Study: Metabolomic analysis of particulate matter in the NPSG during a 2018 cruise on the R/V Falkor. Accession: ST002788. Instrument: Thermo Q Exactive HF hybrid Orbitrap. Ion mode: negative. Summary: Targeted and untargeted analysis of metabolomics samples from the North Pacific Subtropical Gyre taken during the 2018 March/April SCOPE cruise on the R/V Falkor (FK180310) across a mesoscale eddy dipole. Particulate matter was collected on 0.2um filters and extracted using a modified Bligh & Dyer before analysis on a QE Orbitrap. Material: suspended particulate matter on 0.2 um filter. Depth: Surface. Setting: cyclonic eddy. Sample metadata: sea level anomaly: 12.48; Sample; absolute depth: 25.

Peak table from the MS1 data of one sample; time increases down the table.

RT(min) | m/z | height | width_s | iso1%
14.13 | 111.019 | 1.8e5 | 19 | -
14.13 | 166.061 | 1.5e5 | 8 | -
14.13 | 165.078 | 1.1e5 | 15 | -
14.13 | 183.067 | 9.2e4 | 7 | -
14.18 | 60.870 | 5.5e5 | 7 | -
14.18 | 60.957 | 2.0e5 | 12 | -
14.18 | 289.130 | 1.1e5 | 37 | -
14.18 | 348.870 | 8.4e4 | 8 | -
14.19 | 88.987 | 2.3e5 | 52 | -
14.19 | 160.979 | 8.2e4 | 10 | -
14.22 | 133.059 | 1.2e5 | 8 | -
14.24 | 191.056 | 9.1e4 | 6 | -
14.25 | 133.040 | 1.5e5 | 7 | -
14.25 | 100.039 | 9.8e4 | 7 | -
14.25 | 96.056 | 8.8e4 | 12 | -
14.27 | 190.073 | 1.1e5 | 20 | -
14.27 | 96.911 | 9.8e4 | 9 | -
14.27 | 149.994 | 8.3e4 | 4 | -
14.27 | 120.019 | 8.0e4 | 8 | -
14.27 | 203.057 | 6.4e4 | 8 | -
14.29 | 119.024 | 1.4e5 | 26 | -
14.29 | 164.046 | 1.2e5 | 10 | -
14.29 | 119.061 | 1.1e5 | 6 | -
14.29 | 213.089 | 9.8e4 | 6 | -
14.29 | 89.023 | 9.2e4 | 11 | -
14.30 | 61.027 | 2.3e5 | 15 | -
14.30 | 116.933 | 1.8e5 | 19 | -
14.30 | 146.071 | 9.4e4 | 10 | -
14.30 | 149.962 | 9.2e4 | 26 | -
14.32 | 68.013 | 5.7e5 | 10 | -
14.32 | 82.029 | 5.2e5 | 10 | -
14.32 | 60.870 | 4.2e5 | 11 | -
14.32 | 122.035 | 4.0e5 | 11 | -
14.32 | 65.997 | 3.7e5 | 21 | -
14.32 | 128.967 | 2.2e5 | 31 | -
14.32 | 114.019 | 1.8e5 | 19 | -
14.32 | 60.974 | 1.6e5 | 23 | -
14.32 | 105.959 | 1.5e5 | 38 | -
14.32 | 166.062 | 1.2e5 | 8 | -
14.32 | 219.088 | 9.7e4 | 16 | -
14.33 | 135.055 | 1.2e5 | 12 | -
14.36 | 173.083 | 1.3e5 | 10 | -
14.36 | 92.959 | 1.3e5 | 45 | -
14.36 | 187.097 | 1.0e5 | 21 | -
14.38 | 156.942 | 1.1e5 | 8 | -
14.41 | 101.023 | 1.2e5 | 56 | -
14.42 | 139.050 | 1.3e5 | 8 | -
14.42 | 231.088 | 8.3e4 | 12 | -
14.44 | 61.009 | 1.5e5 | 18 | -
14.44 | 160.979 | 9.1e4 | 10 | -
14.44 | 171.138 | 8.5e4 | 8 | -
14.45 | 157.015 | 8.8e4 | 13 | -
14.47 | 98.964 | 1.5e5 | 10 | -
14.48 | 60.967 | 5.1e5 | 8 | -
14.48 | 157.051 | 5.1e5 | 6 | -
14.48 | 93.008 | 2.5e5 | 9 | -
14.48 | 146.035 | 1.9e5 | 27 | -
14.48 | 202.073 | 1.9e5 | 9 | -
14.48 | 198.078 | 1.8e5 | 9 | -
14.48 | 89.013 | 1.8e5 | 8 | -
14.48 | 95.979 | 1.7e5 | 67 | -
14.48 | 216.089 | 1.5e5 | 13 | -
14.48 | 174.067 | 1.4e5 | 7 | -
14.48 | 191.056 | 1.2e5 | 9 | -
14.48 | 239.106 | 1.1e5 | 11 | -
14.48 | 164.082 | 7.3e4 | 7 | -
14.52 | 171.067 | 6.1e5 | 6 | -
14.52 | 121.051 | 6.0e5 | 6 | -
14.52 | 133.051 | 4.2e5 | 6 | -
14.52 | 90.009 | 3.1e5 | 14 | -
14.52 | 133.040 | 2.9e5 | 7 | -
14.52 | 172.062 | 2.8e5 | 13 | -
14.52 | 61.027 | 2.5e5 | 12 | -
14.53 | 61.017 | 2.8e5 | 10 | -
14.56 | 61.009 | 1.4e5 | 15 | -
14.56 | 346.872 | 1.2e5 | 7 | -
14.56 | 125.899 | 1.1e5 | 30 | -
14.56 | 243.124 | 1.0e5 | 11 | -
14.58 | 60.974 | 9.6e4 | 8 | -
14.58 | 196.927 | 9.1e4 | 4 | -
14.59 | 94.963 | 1.1e5 | 33 | -
14.61 | 98.966 | 1.9e5 | 9 | -
14.61 | 227.352 | 1.9e5 | 18 | -
14.61 | 97.065 | 1.1e5 | 11 | -
14.64 | 143.070 | 1.0e5 | 49 | -
14.65 | 96.976 | 1.1e5 | 25 | -
14.67 | 152.046 | 2.0e5 | 6 | -
14.67 | 96.056 | 1.8e5 | 9 | -
14.67 | 134.071 | 1.5e5 | 23 | -
14.67 | 139.050 | 1.4e5 | 36 | -
14.67 | 123.019 | 1.2e5 | 18 | -
14.67 | 84.008 | 1.1e5 | 17 | -
14.69 | 199.170 | 2.2e5 | 84 | -
14.70 | 111.044 | 7.8e4 | 6 | -
14.72 | 98.965 | 1.5e5 | 8 | -
14.72 | 94.029 | 1.1e5 | 40 | -
14.72 | 171.138 | 1.0e5 | 13 | -
14.72 | 108.056 | 8.8e4 | 7 | -
14.72 | 128.034 | 8.6e4 | 11 | -
14.73 | 61.009 | 1.6e5 | 18 | -
